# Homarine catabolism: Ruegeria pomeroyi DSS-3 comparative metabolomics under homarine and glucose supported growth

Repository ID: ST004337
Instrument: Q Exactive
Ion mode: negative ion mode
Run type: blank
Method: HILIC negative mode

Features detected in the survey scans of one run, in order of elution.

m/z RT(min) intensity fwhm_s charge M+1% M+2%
155.070 2.21 4.4e4 12 - - -
94.029 2.21 4.1e4 20 - - -
337.331 2.21 3.5e4 8 - - -
103.039 2.22 1.9e5 4 - - -
137.076 2.22 1.7e5 5 - - -
109.009 2.22 1.4e5 4 - - -
143.070 2.22 1.4e5 4 - - -
136.070 2.22 1.4e5 5 - - -
203.056 2.22 1.3e5 4 - - -
187.061 2.22 8.7e4 5 - - -
179.034 2.22 6.3e4 6 - - -
199.061 2.22 6.3e4 7 - - -
200.040 2.22 5.0e4 5 - - -
227.056 2.22 4.7e4 5 - - -
112.039 2.22 4.3e4 7 - - -
145.086 2.22 4.2e4 8 - - -
63.961 2.22 4.1e4 4 - - -
245.067 2.24 1.6e5 4 - - -
312.171 2.24 1.4e5 5 - - -
150.001 2.24 1.3e5 4 - - -
159.102 2.24 1.2e5 4 - - -
143.034 2.24 1.2e5 5 - - -
129.055 2.24 9.9e4 6 - - -
201.076 2.24 9.8e4 5 - - -
431.207 2.24 9.3e4 4 - - -
259.082 2.24 8.5e4 4 - - -
117.055 2.24 8.5e4 4 - - -
173.045 2.24 7.9e4 6 - - -
189.077 2.24 6.4e4 13 - - -
200.094 2.24 6.4e4 9 - - -
211.097 2.24 4.6e4 4 - - -
170.082 2.24 4.0e4 12 - - -
185.045 2.24 3.9e4 6 - - -
84.019 2.24 3.9e4 10 - - -
107.037 2.24 3.4e4 16 - - -
215.100 2.25 2.4e5 5 - - -
100.945 2.25 2.2e5 151 - - -
117.091 2.25 6.0e4 38 - - -
88.987 2.25 4.0e4 25 - - -
117.928 2.27 8.1e4 47 - - -
162.902 2.29 7.5e4 13 - - -
82.960 2.29 3.5e4 32 - - -
228.070 2.30 3.7e4 12 - - -
226.935 2.32 4.5e4 17 - - -
233.066 2.33 3.3e5 10 - - -
87.044 2.33 3.0e5 14 - - -
164.899 2.33 7.3e4 14 - - -
188.092 2.33 6.2e4 47 - - -
108.995 2.33 5.8e4 41 - - -
215.056 2.33 5.5e4 27 - - -
226.932 2.33 3.4e4 7 - - -
194.905 2.35 2.8e5 149 - - -
61.009 2.35 3.9e4 7 - - -
170.996 2.37 5.7e4 53 - - -
195.905 2.38 5.8e4 89 - - -
96.976 2.40 2.4e5 60 - - -
155.946 2.40 4.7e4 37 - - -
185.082 2.40 3.4e4 8 - - -
115.006 2.41 4.5e4 26 - - -
129.029 2.43 3.4e4 9 - - -
61.017 2.45 7.8e4 7 - - -
122.966 2.45 5.1e4 35 - - -
162.959 2.45 4.7e4 32 - - -
85.039 2.45 3.2e4 9 - - -
152.985 2.48 6.2e4 19 - - -
61.001 2.51 2.4e5 37 - - -
146.965 2.51 4.9e4 49 - - -
157.086 2.51 4.4e4 7 - - -
258.921 2.51 3.1e4 7 - - -
126.030 2.53 5.2e4 40 - - -
115.002 2.53 4.0e4 41 - - -
134.046 2.53 3.9e4 8 - - -
87.019 2.54 5.1e4 61 - - -
146.024 2.54 4.0e4 53 - - -
96.959 2.56 3.1e5 26 - - -
206.046 2.56 4.9e4 9 - - -
79.956 2.56 3.9e4 16 - - -
114.933 2.56 3.6e4 29 - - -
214.080 2.57 1.6e5 90 - - -
140.009 2.57 7.5e4 35 - - -
126.986 2.57 3.8e4 25 - - -
127.003 2.61 5.9e4 22 - - -
123.066 2.61 4.7e4 8 - - -
143.070 2.61 3.1e4 9 - - -
226.929 2.62 4.6e4 16 - - -
157.011 2.62 4.3e4 21 - - -
100.003 2.62 3.3e4 17 - - -
61.017 2.64 1.2e5 6 - - -
85.039 2.64 4.4e4 9 - - -
66.008 2.65 2.3e5 8 - - -
135.067 2.65 1.1e5 9 - - -
69.008 2.65 9.5e4 35 - - -
121.040 2.65 8.4e4 8 - - -
67.029 2.65 8.2e4 18 - - -
127.050 2.65 7.9e4 7 - - -
137.035 2.65 7.5e4 9 - - -
172.062 2.65 7.3e4 13 - - -
173.046 2.65 6.6e4 9 - - -
165.077 2.65 6.6e4 9 - - -
72.992 2.65 6.1e4 27 - - -
150.030 2.65 6.0e4 11 - - -
115.050 2.65 5.6e4 10 - - -
161.046 2.65 5.2e4 9 - - -
190.073 2.65 4.4e4 11 - - -
123.019 2.65 4.3e4 8 - - -
71.013 2.65 3.4e4 5 - - -
165.019 2.67 3.2e4 9 - - -
61.005 2.69 4.5e4 10 - - -
198.078 2.70 8.2e4 17 - - -
119.024 2.70 5.0e4 9 - - -
61.027 2.70 5.0e4 24 - - -
161.082 2.70 4.4e4 14 - - -
272.883 2.72 5.8e4 92 - - -
156.943 2.72 4.0e4 5 - - -
336.899 2.75 4.2e4 6 - - -
226.924 2.76 4.2e4 13 - - -
116.034 2.76 4.1e4 17 - - -
110.043 2.78 3.7e4 7 - - -
133.051 2.80 1.9e5 4 - - -
157.051 2.80 1.6e5 4 - - -
177.077 2.80 1.0e5 4 - - -
61.016 2.80 7.6e4 16 - - -
120.019 2.80 4.6e4 10 - - -
164.034 2.80 4.6e4 8 - - -
164.082 2.80 3.8e4 5 - - -
129.059 2.81 8.0e4 4 - - -
115.005 2.83 4.7e4 43 - - -
241.217 2.84 3.4e4 8 - - -
61.017 2.86 1.0e5 9 - - -
140.046 2.86 4.5e4 16 - - -
222.791 2.89 3.4e4 10 - - -
121.051 2.91 3.0e5 9 - - -
136.051 2.91 2.2e5 9 - - -
163.062 2.91 2.1e5 10 - - -
134.035 2.91 2.1e5 11 - - -
66.009 2.91 1.9e5 5 - - -
95.024 2.91 1.7e5 9 - - -
122.035 2.91 1.6e5 12 - - -
125.034 2.91 1.0e5 12 - - -
152.046 2.91 7.0e4 36 - - -
202.073 2.91 4.5e4 9 - - -
161.046 2.91 4.2e4 9 - - -
110.024 2.91 3.3e4 10 - - -
135.970 2.91 3.2e4 6 - - -
114.933 2.92 4.4e4 13 - - -
248.080 2.94 5.4e4 22 - - -
160.051 2.94 3.9e4 15 - - -
111.055 2.95 1.2e5 9 - - -
84.027 2.95 5.9e4 8 - - -
226.921 2.95 5.2e4 11 - - -
127.050 2.95 5.2e4 16 - - -
145.051 2.97 2.7e5 16 - - -
134.071 2.97 9.4e4 5 - - -
162.078 2.97 6.6e4 9 - - -
71.013 2.97 4.9e4 15 - - -
174.078 2.97 4.0e4 7 - - -
159.067 2.98 1.1e5 9 - - -
76.987 2.98 1.1e5 8 - - -
162.066 2.98 8.4e4 10 - - -
146.035 2.98 6.6e4 30 - - -
190.073 2.98 4.3e4 8 - - -
61.006 2.98 3.4e4 7 - - -
120.056 3.00 3.1e5 10 - - -
61.036 3.00 9.1e4 9 - - -
122.966 3.00 3.9e4 6 - - -
138.066 3.02 1.6e5 11 - - -
175.062 3.02 1.3e5 13 - - -
90.009 3.02 7.1e4 28 - - -
161.082 3.02 6.2e4 12 - - -
164.082 3.02 5.5e4 12 - - -
123.019 3.02 4.5e4 32 - - -
138.030 3.02 3.6e4 14 - - -
258.921 3.03 6.9e4 22 - - -
336.898 3.03 4.4e4 50 - - -
133.991 3.05 1.2e5 23 - - -
155.946 3.05 4.3e4 25 - - -
208.934 3.05 3.2e4 14 - - -
250.145 3.10 4.1e4 10 - - -
171.067 3.11 1.8e5 4 - - -
214.081 3.11 1.3e5 22 - - -
162.078 3.11 7.4e4 27 - - -
225.089 3.11 4.8e4 10 - - -
115.002 3.11 3.8e4 12 - - -
61.009 3.11 3.7e4 5 - - -
112.984 3.13 1.7e5 54 - - -
169.052 3.13 3.5e4 8 - - -
130.063 3.14 2.5e5 17 - - -
206.046 3.14 4.6e4 31 - - -
126.030 3.14 3.9e4 6 - - -
61.001 3.16 2.4e5 41 - - -
136.990 3.16 7.6e4 21 - - -
128.053 3.16 6.4e4 22 - - -
114.933 3.16 4.9e4 5 - - -
226.916 3.17 4.7e4 18 - - -
92.024 3.19 3.1e5 24 - - -
107.043 3.19 2.2e5 9 - - -
61.036 3.19 1.1e5 12 - - -
127.050 3.19 5.6e4 11 - - -
85.039 3.19 4.3e4 49 - - -
164.082 3.19 3.3e4 8 - - -
